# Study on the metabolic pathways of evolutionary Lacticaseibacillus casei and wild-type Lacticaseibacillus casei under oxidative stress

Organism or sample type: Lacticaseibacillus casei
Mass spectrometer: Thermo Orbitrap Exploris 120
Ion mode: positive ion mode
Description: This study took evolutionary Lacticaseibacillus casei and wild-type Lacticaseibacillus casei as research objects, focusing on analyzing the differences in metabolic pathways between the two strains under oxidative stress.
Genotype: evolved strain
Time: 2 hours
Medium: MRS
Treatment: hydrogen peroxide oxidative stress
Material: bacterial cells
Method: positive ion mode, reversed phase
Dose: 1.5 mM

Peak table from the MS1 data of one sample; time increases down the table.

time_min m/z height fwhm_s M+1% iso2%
3.45 398.2385 1.9e6 2 - -
3.45 651.8022 7.5e6 3 75 -
3.45 649.8046 6.8e6 3 67 -
3.45 492.3020 6.7e6 3 21 -
3.45 326.1236 4.8e6 3 21 -
3.45 72.4895 4.3e6 2 - -
3.45 440.2505 3.9e6 2 27 -
3.45 478.2496 3.1e6 2 74 -
3.45 322.2119 2.5e6 2 38 -
3.45 213.1597 2.5e6 2 - -
3.45 956.4714 2.1e6 2 111 -
3.45 231.1128 2.1e6 2 - -
3.45 482.2973 5.4e6 2 28 -
3.45 418.2645 4.3e6 2 18 -
3.45 304.1657 3.6e6 3 23 -
3.45 772.4210 3.4e6 3 35 -
3.45 378.7163 2.7e6 2 42 -
3.45 329.1496 1.9e6 2 - -
3.46 543.3142 4.9e6 5 23 -
3.46 767.3706 4.9e6 2 92 -
3.46 274.1761 3.5e6 3 - -
3.46 553.7961 3.4e6 2 52 -
3.46 429.2708 2.5e6 3 - -
3.46 756.4258 2.1e6 2 - -
3.46 571.3089 1.2e7 2 27 10
3.46 824.9022 8.9e6 2 89 -
3.46 520.2772 3.6e6 2 30 -
3.46 300.1555 3.4e6 4 - -
3.46 252.1524 3.0e6 2 - -
3.46 320.1242 3.0e6 2 - -
3.47 245.1859 1.3e7 2 15 -
3.47 513.3033 1.1e7 2 27 -
3.47 527.3188 4.7e6 2 23 -
3.47 749.3708 4.4e6 2 78 -
3.47 453.2097 2.8e6 2 - -
3.47 748.3628 2.7e6 2 80 -
3.47 481.2294 1.9e6 2 - -
3.48 360.1919 5.1e6 3 19 19
3.48 332.1951 2.7e6 3 45 -
3.48 495.8023 2.2e6 2 39 -
3.48 366.2022 2.0e6 4 - -
3.48 525.2854 1.2e7 2 53 -
3.48 774.3949 1.0e7 2 81 -
3.48 468.2454 3.8e6 2 30 -
3.48 350.2070 3.4e6 3 39 -
3.48 408.2494 2.8e6 2 - -
3.48 423.7263 2.7e6 2 67 -
3.48 284.1857 2.5e6 2 22 -
3.48 169.0760 2.2e6 2 - -
3.49 461.2868 7.9e6 4 - -
3.49 341.2171 6.5e6 2 14 -
3.49 116.0706 5.3e6 3 - -
3.49 386.2749 4.4e6 2 19 -
3.49 352.1868 2.9e6 3 19 -
3.49 535.7956 2.7e6 3 59 -
3.49 636.2705 6.2e6 4 33 8
3.49 723.3309 4.7e6 3 40 16
3.49 369.7053 3.7e6 3 44 -
3.49 537.8128 2.6e6 2 58 -
3.50 536.3278 5.0e6 3 30 -
3.50 397.2082 1.4e7 2 18 -
3.50 302.1500 5.8e6 4 21 -
3.50 446.2595 3.3e6 2 23 -
3.50 568.8373 2.6e6 2 - -
3.50 484.3133 2.6e6 2 - -
3.51 330.2388 1.1e7 3 17 -
3.51 322.1762 9.1e6 2 18 -
3.51 372.1766 6.7e6 2 18 -
3.51 442.2649 6.0e6 3 20 -
3.51 425.2392 3.0e6 2 - -
3.51 470.2966 2.9e6 3 26 -
3.51 328.1867 2.4e6 2 - -
3.51 324.1975 2.3e6 3 - -
3.51 632.3140 1.2e7 2 31 -
3.51 860.4153 4.7e6 2 51 -
3.51 462.2909 4.3e6 3 20 -
3.51 582.8223 4.0e6 2 61 -
3.51 339.2025 3.5e6 3 40 -
3.51 336.1919 2.9e6 2 20 -
3.51 430.7112 2.8e6 3 61 -
3.51 620.3488 2.8e6 4 33 -
3.51 489.2721 2.8e6 3 - -
3.51 387.2606 2.6e6 2 - -
3.51 302.1826 2.3e6 3 - -
3.51 411.2601 2.1e6 2 - -
3.51 443.2499 2.0e6 5 - -
3.52 764.4305 1.5e7 2 42 11
3.52 894.4683 1.2e7 3 96 -
3.52 676.3304 3.5e6 3 38 -
3.52 382.7188 3.5e6 2 38 -
3.52 553.3343 2.2e6 2 28 -
3.52 635.3405 1.1e7 4 38 9
3.52 359.2289 6.8e6 6 18 -
3.52 417.2131 4.3e6 3 27 -
3.52 261.6573 4.1e6 2 24 -
3.52 497.2360 2.8e6 2 32 -
3.52 550.2514 2.7e6 2 - -
3.53 360.2128 9.8e6 4 18 -
3.53 342.2386 8.3e6 3 21 -
3.53 633.8203 4.4e6 2 81 -
3.53 553.2983 4.3e6 2 - -
3.53 332.8716 3.3e6 2 - -
3.53 638.8304 1.1e7 2 63 -
3.53 628.3663 6.4e6 2 34 -
3.53 373.2445 3.7e6 6 - -
3.53 591.3146 2.2e6 3 90 -
3.54 330.1735 9.6e6 3 39 -
3.54 659.3401 9.1e6 3 38 11
3.54 698.3592 5.7e6 2 69 -
3.54 346.2335 5.6e6 5 23 -
3.54 581.2564 2.5e6 2 - -
3.54 377.2287 2.5e6 2 35 -
3.54 368.1604 2.0e6 2 - -
3.54 886.4702 1.3e7 3 93 -
3.54 279.1702 8.6e6 2 - -
3.54 580.3536 4.0e6 3 33 -
3.54 545.7979 3.2e6 2 - -
3.54 209.1283 2.7e6 4 - -
3.54 407.2255 2.4e6 3 - -
3.54 675.3557 2.2e6 4 - -
3.55 219.1126 7.5e6 2 12 -
3.55 430.3007 6.2e6 2 23 -
3.55 485.2601 4.0e6 2 - -
3.55 386.2484 2.3e6 7 - -
3.55 674.3500 2.0e6 3 - -
3.55 491.2497 1.5e7 3 26 7
3.55 344.2543 3.7e6 2 - -
3.55 821.3866 3.0e6 2 43 -
3.55 490.2861 2.9e6 2 - -
3.55 160.0967 2.7e6 2 - -
3.55 664.3751 2.5e6 3 35 -
3.56 100.0756 1.4e7 5 - -
3.56 768.3887 1.0e7 2 88 -
3.56 472.2762 9.0e6 4 23 -
3.56 277.1545 3.1e6 2 - -
3.56 592.7823 3.1e6 3 26 -
3.56 411.1965 2.4e6 2 - -
3.56 294.6786 2.4e6 2 33 -
3.56 416.2278 2.0e6 3 - -
3.56 374.2284 1.3e7 2 18 -
3.56 486.2907 1.0e7 3 23 -
3.56 776.3460 2.8e6 3 34 -
3.56 475.2398 2.2e6 2 - -
3.57 231.1702 8.5e6 2 11 -
3.57 469.2642 5.7e6 3 25 -
3.57 541.2621 4.0e6 2 31 -
3.57 393.2120 3.5e6 2 17 -
3.57 440.2501 2.3e6 2 - -
3.57 773.9156 5.1e6 3 94 -
3.57 686.3997 3.0e6 2 35 -
3.58 657.2515 1.2e7 3 35 9
3.58 527.3191 2.4e6 2 - -
3.58 669.8486 1.2e7 2 65 -
3.58 183.0916 6.7e6 2 16 11
3.58 482.2974 4.3e6 2 - -
3.58 419.2284 3.9e6 3 - -
3.58 773.3825 2.4e6 3 - -
3.58 493.2292 2.4e6 2 34 -
3.58 625.2828 2.4e6 2 41 -
3.59 624.3796 3.1e6 4 - -
3.59 321.1264 2.5e6 2 - -
3.59 753.3790 2.1e6 2 - -
3.59 708.4010 2.1e6 3 - -
3.59 652.2648 2.0e6 3 - -
3.59 451.2516 3.5e6 2 22 -
3.59 463.1821 2.3e6 4 31 -
3.59 366.6998 1.2e7 2 36 -
3.59 474.3272 8.5e6 2 21 -
3.59 431.2499 2.0e6 4 33 -
3.60 732.3928 1.2e7 2 39 10
3.60 340.1866 5.0e6 3 18 -
3.60 480.2452 4.4e6 2 16 -
3.60 413.2381 3.6e6 3 41 -
3.60 100.0756 1.4e7 3 - -
3.60 838.4456 6.8e6 3 52 14
3.60 111.0202 5.4e6 15 - -
3.60 490.2659 4.4e6 2 - -
3.60 72.0421 3.0e6 1 - -
3.60 636.3149 2.0e6 2 93 -
3.61 393.2242 6.7e6 2 21 -
3.61 585.2882 4.6e6 2 22 -
3.61 338.2129 3.7e6 3 38 -
3.61 686.8649 2.8e6 4 50 -
3.61 605.2930 2.7e6 2 - -
3.61 535.2724 2.1e6 2 27 -
3.61 513.2899 9.1e6 2 - -
3.61 738.4036 4.9e6 2 46 -
3.61 364.2230 4.0e6 2 22 -
3.61 72.1539 3.3e6 1 - -
3.61 425.2386 2.5e6 3 - -
3.61 408.2128 2.0e6 5 - -
3.62 572.2874 6.0e6 3 72 -
3.62 70.1506 5.8e6 2 - -
3.62 324.6935 3.5e6 2 39 -
3.62 343.1394 2.5e6 2 43 -
3.62 669.3088 2.4e6 1 27 -
3.62 541.8124 2.1e6 3 - -
3.62 668.4052 1.9e6 3 41 -
3.62 160.0967 1.1e7 2 - -
3.62 504.7891 4.3e6 3 51 -
